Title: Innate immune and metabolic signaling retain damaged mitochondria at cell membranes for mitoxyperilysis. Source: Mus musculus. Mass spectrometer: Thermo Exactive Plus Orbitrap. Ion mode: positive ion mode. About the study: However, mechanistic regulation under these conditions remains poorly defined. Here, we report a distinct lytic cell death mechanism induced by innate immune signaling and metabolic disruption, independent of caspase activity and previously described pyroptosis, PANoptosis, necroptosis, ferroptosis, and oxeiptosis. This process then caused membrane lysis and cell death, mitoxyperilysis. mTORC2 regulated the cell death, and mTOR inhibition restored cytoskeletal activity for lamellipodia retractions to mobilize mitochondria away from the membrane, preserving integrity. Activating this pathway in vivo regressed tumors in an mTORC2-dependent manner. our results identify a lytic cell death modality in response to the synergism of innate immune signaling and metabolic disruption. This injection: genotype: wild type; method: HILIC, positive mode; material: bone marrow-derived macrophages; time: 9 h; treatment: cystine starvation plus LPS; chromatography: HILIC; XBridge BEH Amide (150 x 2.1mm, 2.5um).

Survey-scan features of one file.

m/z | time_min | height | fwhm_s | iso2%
111.0201 | 8.10 | 1.2e6 | 14 | -
201.9754 | 8.10 | 8.3e5 | 9 | -
99.5121 | 8.10 | 8.2e5 | 14 | -
139.9877 | 8.10 | 5.5e5 | 23 | -
103.9554 | 8.10 | 5.4e5 | 14 | -
112.0178 | 8.10 | 4.4e5 | 14 | -
213.1593 | 8.10 | 4.1e5 | 25 | -
309.1111 | 8.10 | 4.0e5 | 9 | -
460.2680 | 8.10 | 3.8e5 | 9 | -
203.9707 | 8.10 | 3.4e5 | 9 | -
121.9661 | 8.10 | 3.2e5 | 12 | -
570.3409 | 8.10 | 2.9e5 | 23 | -
141.9832 | 8.10 | 2.5e5 | 21 | -
540.0276 | 8.10 | 2.2e5 | 14 | -
144.1381 | 8.10 | 2.1e5 | 25 | -
218.1143 | 8.18 | 3.5e5 | 16 | -
166.0972 | 8.22 | 2.3e6 | 14 | -
230.1030 | 8.22 | 4.4e5 | 9 | -
233.1502 | 8.22 | 4.1e5 | 9 | -
232.1900 | 8.22 | 2.6e5 | 9 | -
149.0231 | 8.30 | 3.2e5 | 14 | -
476.3569 | 8.30 | 3.0e5 | 12 | -
159.0914 | 8.30 | 2.3e5 | 16 | -
302.1951 | 8.34 | 8.1e5 | 9 | -
215.1272 | 8.34 | 5.5e5 | 12 | -
258.1692 | 8.37 | 1.1e6 | 17 | -
309.1256 | 8.37 | 1.0e6 | 19 | -
185.1645 | 8.37 | 8.5e5 | 28 | -
142.0861 | 8.37 | 3.0e5 | 26 | -
416.2056 | 8.37 | 2.5e5 | 12 | -
201.1594 | 8.41 | 2.2e6 | 38 | -
165.0769 | 8.41 | 5.2e5 | 36 | -
460.2681 | 8.41 | 3.8e5 | 64 | -
385.2724 | 8.41 | 3.3e5 | 9 | -
361.2724 | 8.41 | 2.3e5 | 12 | -
457.2323 | 8.41 | 2.1e5 | 12 | -
311.2569 | 8.45 | 7.8e5 | 12 | -
341.3037 | 8.45 | 6.4e5 | 12 | -
792.5713 | 8.45 | 5.8e5 | 7 | -
337.2725 | 8.45 | 5.4e5 | 9 | -
775.5443 | 8.45 | 4.6e5 | 7 | -
313.2726 | 8.49 | 7.7e5 | 10 | -
227.1748 | 8.49 | 6.5e5 | 42 | -
416.2261 | 8.49 | 4.2e5 | 17 | -
117.1021 | 8.49 | 2.7e5 | 17 | -
154.1224 | 8.49 | 2.3e5 | 31 | -
215.1749 | 8.53 | 1.4e6 | 33 | -
141.0656 | 8.53 | 2.4e5 | 21 | -
199.1563 | 8.53 | 2.4e5 | 59 | -
60.0558 | 8.57 | 2.4e5 | 52 | -
138.0911 | 8.61 | 4.0e5 | 111 | -
226.1796 | 8.69 | 3.4e5 | 26 | -
146.0477 | 8.69 | 2.0e5 | 110 | -
244.1899 | 8.69 | 1.9e5 | 50 | -
232.9974 | 8.73 | 4.8e5 | 83 | -
119.0369 | 8.73 | 3.0e5 | 72 | -
177.1134 | 8.73 | 2.8e5 | 14 | -
239.1971 | 8.73 | 2.5e5 | 12 | -
86.0837 | 8.73 | 2.1e5 | 98 | -
78.0104 | 8.73 | 2.1e5 | 48 | -
537.2587 | 8.85 | 1.1e6 | 57 | -
133.0857 | 8.85 | 6.8e5 | 26 | -
217.1041 | 8.85 | 4.1e5 | 17 | -
212.1488 | 8.85 | 3.4e5 | 17 | -
128.0565 | 8.85 | 1.9e5 | 62 | -
116.0817 | 8.93 | 1.1e6 | 74 | -
577.5174 | 8.93 | 9.2e5 | 14 | -
297.1321 | 8.93 | 5.5e5 | 40 | -
169.1332 | 8.93 | 3.9e5 | 48 | -
122.0963 | 8.93 | 2.3e5 | 119 | -
605.5495 | 8.93 | 2.1e5 | 115 | -
168.1227 | 8.97 | 8.5e5 | 19 | -
315.1427 | 8.97 | 8.2e5 | 33 | -
173.0782 | 8.97 | 2.2e5 | 14 | -
599.5018 | 9.01 | 4.5e5 | 64 | -
133.0645 | 9.01 | 4.2e5 | 40 | -
626.5199 | 9.01 | 2.0e5 | 88 | -
256.1746 | 9.05 | 4.2e5 | 19 | -
89.0708 | 9.05 | 4.1e5 | 79 | -
407.2349 | 9.05 | 4.0e5 | 7 | -
123.0190 | 9.05 | 1.8e5 | 41 | -
299.1478 | 9.09 | 1.1e6 | 14 | -
165.0755 | 9.09 | 1.0e6 | 14 | -
393.2192 | 9.09 | 4.5e5 | 7 | -
89.0344 | 9.09 | 3.7e5 | 64 | -
100.0755 | 9.09 | 2.9e5 | 62 | -
400.3229 | 9.09 | 1.9e5 | 26 | -
372.2917 | 9.13 | 1.3e6 | 29 | -
627.5322 | 9.13 | 1.2e6 | 100 | 6
603.5332 | 9.13 | 1.0e6 | 57 | -
428.3543 | 9.13 | 6.8e5 | 29 | -
625.5165 | 9.13 | 4.5e5 | 86 | -
145.1082 | 9.13 | 2.6e5 | 74 | -
283.1740 | 9.17 | 9.8e5 | 14 | -
662.4980 | 9.17 | 7.8e5 | 12 | -
601.5177 | 9.17 | 3.3e5 | 62 | -
358.2761 | 9.17 | 3.2e5 | 26 | -
887.5605 | 9.17 | 3.0e5 | 83 | -
311.1048 | 9.17 | 3.0e5 | 57 | -
880.5870 | 9.17 | 2.5e5 | 62 | -
344.2604 | 9.17 | 2.2e5 | 26 | -
300.2005 | 9.21 | 1.2e6 | 14 | -
124.0522 | 9.21 | 7.5e5 | 45 | -
462.2109 | 9.21 | 5.1e5 | 14 | -
445.1843 | 9.21 | 4.3e5 | 19 | -
629.5490 | 9.21 | 3.0e5 | 72 | -
330.2449 | 9.21 | 2.9e5 | 24 | -
503.2376 | 9.21 | 2.9e5 | 17 | -
151.0976 | 9.25 | 8.5e5 | 50 | -
195.1224 | 9.29 | 1.4e6 | 26 | -
256.0742 | 9.33 | 4.6e5 | 21 | -
344.2266 | 9.37 | 1.0e6 | 14 | -
151.0963 | 9.37 | 8.5e5 | 22 | -
288.1981 | 9.37 | 5.1e5 | 26 | -
575.5016 | 9.37 | 4.0e5 | 60 | -
74.0963 | 9.37 | 3.8e5 | 136 | -
128.0704 | 9.37 | 3.0e5 | 43 | -
776.5554 | 9.37 | 2.6e5 | 33 | -
327.2001 | 9.37 | 2.6e5 | 14 | -
302.2137 | 9.37 | 2.6e5 | 29 | -
239.1482 | 9.41 | 1.3e6 | 17 | -
134.0809 | 9.41 | 3.9e5 | 50 | -
145.0969 | 9.41 | 2.5e5 | 86 | -
121.0395 | 9.41 | 2.2e5 | 57 | -
139.0500 | 9.41 | 2.0e5 | 74 | -
582.2681 | 9.45 | 2.5e5 | 38 | -
774.5393 | 9.45 | 2.4e5 | 41 | -
388.2527 | 9.49 | 5.6e5 | 14 | -
274.1826 | 9.49 | 4.9e5 | 24 | -
116.0704 | 9.49 | 2.7e5 | 74 | -
260.1670 | 9.53 | 1.6e6 | 26 | -
748.5233 | 9.53 | 4.4e5 | 38 | -
160.0966 | 9.53 | 2.1e5 | 17 | -
112.1119 | 9.53 | 1.9e5 | 33 | -
784.6623 | 9.61 | 9.1e5 | 12 | -
810.6781 | 9.61 | 7.8e5 | 10 | -
724.5245 | 9.61 | 7.4e5 | 36 | -
750.5394 | 9.61 | 6.5e5 | 38 | -
766.5706 | 9.61 | 2.4e5 | 24 | -
834.5976 | 9.61 | 2.2e5 | 36 | -
766.6513 | 9.61 | 2.0e5 | 10 | -
246.1514 | 9.65 | 1.4e6 | 29 | -
226.1908 | 9.65 | 1.0e6 | 110 | -
808.5816 | 9.65 | 7.5e5 | 33 | -
432.2788 | 9.65 | 3.5e5 | 12 | -
752.5559 | 9.65 | 2.7e5 | 38 | -
794.6023 | 9.65 | 2.6e5 | 43 | -
299.0928 | 9.69 | 1.3e6 | 17 | 43
323.1046 | 9.69 | 5.8e5 | 12 | -
296.0801 | 9.69 | 4.4e5 | 17 | -
728.6003 | 9.69 | 4.2e5 | 9 | -
806.5658 | 9.69 | 3.6e5 | 33 | -
61.0106 | 9.69 | 3.3e5 | 17 | -
768.5502 | 9.69 | 3.3e5 | 36 | -
357.2005 | 9.69 | 2.8e5 | 14 | -
238.0889 | 9.69 | 2.3e5 | 17 | -
766.5343 | 9.69 | 1.9e5 | 33 | -
61.0102 | 9.69 | 1.8e5 | 17 | -
299.1477 | 9.72 | 2.5e6 | 12 | -
135.0802 | 9.72 | 2.2e6 | 14 | -
159.9698 | 9.72 | 1.9e6 | 55 | -
165.0754 | 9.72 | 1.8e6 | 12 | -
103.0864 | 9.72 | 9.3e5 | 100 | -
175.9849 | 9.72 | 9.0e5 | 50 | -
596.2369 | 9.72 | 5.7e5 | 10 | -
810.5981 | 9.72 | 5.2e5 | 36 | 28
330.0853 | 9.72 | 4.5e5 | 19 | -
129.0544 | 9.72 | 3.9e5 | 14 | -
177.9803 | 9.72 | 3.8e5 | 53 | -
98.9611 | 9.72 | 3.6e5 | 41 | -
344.2054 | 9.72 | 2.2e5 | 14 | -
147.0649 | 9.72 | 2.1e5 | 12 | -
380.1624 | 9.76 | 1.6e6 | 9 | -
682.5579 | 9.76 | 1.0e6 | 9 | -
114.0370 | 9.76 | 9.7e5 | 9 | -
782.5656 | 9.76 | 8.6e5 | 31 | -
295.1101 | 9.76 | 7.7e5 | 9 | -
357.0865 | 9.76 | 7.1e5 | 9 | -
307.1098 | 9.76 | 5.4e5 | 12 | -
245.1488 | 9.76 | 4.5e5 | 21 | -
91.0539 | 9.76 | 3.9e5 | 9 | -
780.5500 | 9.76 | 3.1e5 | 31 | -
161.9673 | 9.76 | 3.0e5 | 45 | -
192.9636 | 9.76 | 2.6e5 | 67 | -
768.5866 | 9.76 | 2.3e5 | 36 | -
728.5561 | 9.76 | 2.1e5 | 33 | -
784.5817 | 9.80 | 1.0e6 | 29 | -
702.5401 | 9.80 | 7.2e5 | 33 | -
122.0598 | 9.80 | 4.8e5 | 50 | -
744.5869 | 9.80 | 4.5e5 | 26 | -
232.1359 | 9.80 | 2.6e5 | 29 | -
362.1731 | 9.80 | 2.4e5 | 29 | -
756.5497 | 9.84 | 3.8e5 | 26 | -
772.5812 | 9.84 | 2.8e5 | 26 | -
112.0755 | 9.84 | 2.7e5 | 50 | -
305.1518 | 9.88 | 2.4e6 | 12 | -
139.9877 | 9.88 | 2.0e6 | 57 | -
250.0926 | 9.88 | 1.5e6 | 38 | -
132.1017 | 9.88 | 1.4e6 | 10 | -
744.5511 | 9.88 | 9.8e5 | 26 | -
746.6030 | 9.88 | 9.5e5 | 29 | 15
141.9831 | 9.88 | 7.9e5 | 65 | -
174.0580 | 9.88 | 7.3e5 | 17 | -
116.9717 | 9.88 | 2.8e5 | 45 | -
674.5084 | 9.88 | 2.7e5 | 26 | -
146.0632 | 9.88 | 1.9e5 | 12 | -
185.1145 | 9.92 | 1.8e6 | 84 | -
247.1102 | 9.92 | 1.6e6 | 10 | -
730.5352 | 9.92 | 1.3e6 | 21 | -
746.5672 | 9.92 | 1.1e6 | 21 | -
718.5712 | 9.92 | 9.8e5 | 21 | -
184.0729 | 9.92 | 5.0e5 | 21 | -
385.2723 | 9.92 | 3.2e5 | 17 | -
192.0685 | 9.92 | 3.1e5 | 24 | -
218.1203 | 9.92 | 2.7e5 | 26 | -
394.1956 | 9.92 | 2.2e5 | 26 | -
718.5353 | 9.96 | 1.1e6 | 21 | -
690.5035 | 9.96 | 3.6e5 | 22 | -
716.5193 | 9.96 | 3.4e5 | 24 | -
297.0893 | 9.96 | 2.7e5 | 12 | -
361.2723 | 9.96 | 2.4e5 | 12 | -
158.9777 | 9.96 | 2.0e5 | 62 | -
734.5676 | 10.00 | 2.5e6 | 22 | 11
166.0860 | 10.00 | 2.3e6 | 12 | -
704.5192 | 10.00 | 1.9e6 | 19 | -
290.1410 | 10.00 | 1.3e6 | 26 | -
120.0806 | 10.00 | 7.5e5 | 12 | -
720.5515 | 10.00 | 7.1e5 | 19 | -
144.0653 | 10.00 | 5.6e5 | 26 | -
200.0041 | 10.00 | 5.1e5 | 50 | -
355.1308 | 10.00 | 3.5e5 | 17 | -
208.0633 | 10.00 | 3.2e5 | 24 | -
692.5556 | 10.00 | 3.1e5 | 19 | -
279.0788 | 10.00 | 2.5e5 | 10 | -
201.9995 | 10.00 | 2.0e5 | 53 | -
182.0809 | 10.00 | 2.0e5 | 26 | -
341.3036 | 10.00 | 1.9e5 | 17 | -
339.1359 | 10.04 | 2.6e6 | 12 | -
397.1889 | 10.04 | 1.1e6 | 10 | -
836.5387 | 10.04 | 9.9e5 | 48 | -
692.5194 | 10.04 | 5.3e5 | 17 | -
838.5555 | 10.04 | 5.0e5 | 36 | -
434.7786 | 10.04 | 4.4e5 | 24 | -
446.2370 | 10.04 | 3.1e5 | 50 | -
664.5253 | 10.04 | 2.7e5 | 17 | -
808.5085 | 10.04 | 1.9e5 | 26 | -
296.1342 | 10.04 | 1.8e5 | 50 | -
788.5398 | 10.08 | 2.0e6 | 38 | -
678.5032 | 10.08 | 1.2e6 | 17 | 10
812.5399 | 10.08 | 8.1e5 | 50 | -
814.5566 | 10.08 | 5.0e5 | 41 | -
353.1515 | 10.08 | 4.3e5 | 12 | -
810.5242 | 10.08 | 3.4e5 | 38 | -
786.5246 | 10.08 | 3.1e5 | 38 | -
526.3600 | 10.08 | 3.0e5 | 26 | -
776.5391 | 10.08 | 2.1e5 | 45 | -
174.0547 | 10.08 | 1.9e5 | 38 | -
790.5556 | 10.12 | 2.2e6 | 53 | 13
174.9563 | 10.12 | 1.2e6 | 45 | -
734.4936 | 10.12 | 8.4e5 | 36 | -
760.5082 | 10.12 | 6.7e5 | 34 | -
539.2758 | 10.12 | 5.9e5 | 12 | -
204.1048 | 10.12 | 5.2e5 | 31 | -
209.1504 | 10.12 | 5.2e5 | 43 | -
133.9299 | 10.12 | 5.1e5 | 50 | -
174.0216 | 10.12 | 4.6e5 | 19 | -
557.2854 | 10.12 | 3.8e5 | 10 | -
176.9518 | 10.12 | 3.5e5 | 50 | -
279.1329 | 10.12 | 3.4e5 | 12 | -
176.9535 | 10.12 | 3.0e5 | 43 | -
215.9827 | 10.12 | 2.3e5 | 36 | -
784.5076 | 10.12 | 2.2e5 | 41 | -
313.2724 | 10.12 | 2.0e5 | 10 | -
316.2106 | 10.16 | 1.6e6 | 110 | -
311.2568 | 10.16 | 2.7e5 | 14 | -
276.1254 | 10.16 | 2.6e5 | 31 | -
816.4436 | 10.16 | 2.1e5 | 48 | -
844.4742 | 10.16 | 1.9e5 | 57 | -
215.0108 | 10.20 | 2.0e6 | 88 | -
141.1020 | 10.20 | 1.4e6 | 17 | -
153.9786 | 10.20 | 1.2e6 | 129 | -
383.1620 | 10.20 | 1.0e6 | 22 | -
111.9842 | 10.20 | 9.9e5 | 85 | -
378.1466 | 10.20 | 7.2e5 | 10 | -
190.9665 | 10.20 | 5.8e5 | 148 | -
153.0106 | 10.20 | 5.6e5 | 111 | -
114.9473 | 10.20 | 4.5e5 | 125 | -
198.0009 | 10.20 | 3.4e5 | 95 | -
205.0967 | 10.20 | 3.3e5 | 10 | -
132.9580 | 10.20 | 2.4e5 | 132 | -
211.1072 | 10.20 | 2.2e5 | 26 | -
736.5103 | 10.20 | 2.0e5 | 38 | -
346.9165 | 10.20 | 1.9e5 | 64 | -
511.3018 | 10.24 | 8.6e5 | 12 | -
475.2804 | 10.24 | 4.0e5 | 12 | -
493.2911 | 10.28 | 9.0e5 | 12 | -
774.5393 | 10.28 | 6.9e5 | 7 | -
317.2139 | 10.28 | 2.9e5 | 108 | -
766.5704 | 10.28 | 2.7e5 | 10 | -
150.0578 | 10.32 | 2.6e6 | 12 | 6
750.5392 | 10.32 | 1.4e6 | 12 | -
748.5233 | 10.32 | 1.1e6 | 7 | -
381.1611 | 10.32 | 1.1e6 | 12 | -
782.5655 | 10.32 | 9.7e5 | 10 | -
752.5555 | 10.32 | 8.9e5 | 12 | -
808.5815 | 10.32 | 8.0e5 | 10 | -
810.5976 | 10.32 | 7.9e5 | 10 | -
339.1030 | 10.32 | 7.8e5 | 12 | -
776.5549 | 10.32 | 6.7e5 | 10 | -
315.1426 | 10.32 | 4.8e5 | 12 | -
115.0500 | 10.32 | 4.4e5 | 22 | -
768.5860 | 10.32 | 4.1e5 | 7 | -
397.1559 | 10.32 | 3.8e5 | 10 | -
778.5719 | 10.32 | 3.3e5 | 10 | -
297.1321 | 10.32 | 2.9e5 | 17 | -
133.0315 | 10.32 | 2.9e5 | 14 | -
368.1658 | 10.32 | 2.5e5 | 10 | -
133.0645 | 10.32 | 2.0e5 | 19 | -
724.5245 | 10.36 | 1.9e6 | 10 | -
784.5818 | 10.36 | 1.1e6 | 12 | -
272.1305 | 10.36 | 9.7e5 | 48 | -
772.6177 | 10.36 | 3.1e5 | 14 | -
722.5083 | 10.36 | 2.6e5 | 10 | -
171.9891 | 10.36 | 2.6e5 | 99 | -
464.2817 | 10.36 | 2.2e5 | 12 | -
258.1149 | 10.36 | 1.9e5 | 36 | -
768.5499 | 10.40 | 5.9e5 | 14 | -
744.5870 | 10.40 | 5.2e5 | 12 | -
426.1679 | 10.40 | 4.3e5 | 14 | -
125.0707 | 10.40 | 4.0e5 | 21 | -
726.5413 | 10.40 | 3.2e5 | 10 | -
772.5815 | 10.40 | 3.1e5 | 10 | -
766.5341 | 10.40 | 3.0e5 | 10 | -
794.5666 | 10.40 | 2.7e5 | 7 | -
328.3196 | 10.40 | 2.3e5 | 26 | -
191.9950 | 10.40 | 2.2e5 | 118 | -
233.0947 | 10.40 | 1.8e5 | 12 | -
746.6029 | 10.44 | 1.5e6 | 14 | 12
309.1255 | 10.44 | 1.2e6 | 41 | -
730.5352 | 10.44 | 6.4e5 | 10 | -
728.5561 | 10.44 | 5.4e5 | 12 | -
780.6307 | 10.44 | 4.6e5 | 10 | -
700.5243 | 10.44 | 3.8e5 | 12 | -
794.6464 | 10.44 | 3.1e5 | 14 | -
774.5975 | 10.44 | 2.7e5 | 14 | -
702.5398 | 10.48 | 2.1e6 | 12 | -
746.5671 | 10.48 | 1.4e6 | 14 | -
718.5712 | 10.48 | 8.8e5 | 12 | -
212.1752 | 10.48 | 6.5e5 | 86 | -
674.5082 | 10.48 | 5.2e5 | 9 | -
730.5720 | 10.48 | 4.3e5 | 14 | -
253.1061 | 10.48 | 3.7e5 | 12 | -
184.0729 | 10.48 | 3.7e5 | 17 | -
446.0523 | 10.48 | 3.2e5 | 24 | -
720.5878 | 10.48 | 3.2e5 | 14 | -
770.5661 | 10.48 | 2.9e5 | 10 | -
263.6832 | 10.48 | 2.0e5 | 29 | -
744.5509 | 10.52 | 1.8e6 | 12 | -
704.5191 | 10.52 | 8.4e5 | 9 | -
720.5517 | 10.52 | 6.4e5 | 9 | -
99.5120 | 10.52 | 5.0e5 | 26 | -
376.1886 | 10.52 | 4.6e5 | 14 | -
716.5192 | 10.52 | 4.0e5 | 9 | -
287.1413 | 10.52 | 3.2e5 | 33 | -
434.2417 | 10.52 | 3.0e5 | 12 | -
242.0418 | 10.52 | 2.8e5 | 48 | -
692.5554 | 10.52 | 2.7e5 | 9 | -
203.1385 | 10.52 | 2.3e5 | 52 | -
721.5035 | 10.52 | 2.0e5 | 69 | -
325.1203 | 10.52 | 1.9e5 | 48 | -
718.5350 | 10.56 | 1.4e6 | 14 | -
290.2678 | 10.56 | 3.2e5 | 19 | -
692.5197 | 10.56 | 2.9e5 | 10 | -
432.3093 | 10.56 | 2.7e5 | 12 | -
314.3404 | 10.60 | 1.4e6 | 17 | -
205.0166 | 10.60 | 1.3e6 | 75 | -
196.0035 | 10.60 | 5.2e5 | 94 | -
690.5032 | 10.60 | 4.3e5 | 10 | -
154.0860 | 10.60 | 3.5e5 | 60 | -
263.1050 | 10.60 | 3.1e5 | 14 | -
414.2986 | 10.60 | 2.4e5 | 12 | -
146.0809 | 10.60 | 2.4e5 | 19 | -
99.0134 | 10.64 | 1.7e6 | 96 | -
110.5214 | 10.64 | 1.6e6 | 93 | -
97.5142 | 10.64 | 1.5e6 | 101 | -
87.0039 | 10.64 | 1.3e6 | 68 | -
77.9985 | 10.64 | 1.1e6 | 93 | -
109.0222 | 10.64 | 1.1e6 | 98 | -
111.0200 | 10.64 | 9.5e5 | 87 | -
240.0448 | 10.64 | 9.2e5 | 48 | -
98.0134 | 10.64 | 9.0e5 | 73 | -
195.0051 | 10.64 | 8.5e5 | 125 | -
109.5214 | 10.64 | 6.2e5 | 71 | -
99.0121 | 10.64 | 4.9e5 | 103 | -
110.5200 | 10.64 | 4.5e5 | 38 | -
68.9933 | 10.64 | 4.3e5 | 57 | -
86.0598 | 10.64 | 4.0e5 | 21 | -
99.0103 | 10.64 | 3.2e5 | 19 | -
190.0528 | 10.64 | 2.4e5 | 78 | -
90.0081 | 10.64 | 2.3e5 | 33 | -
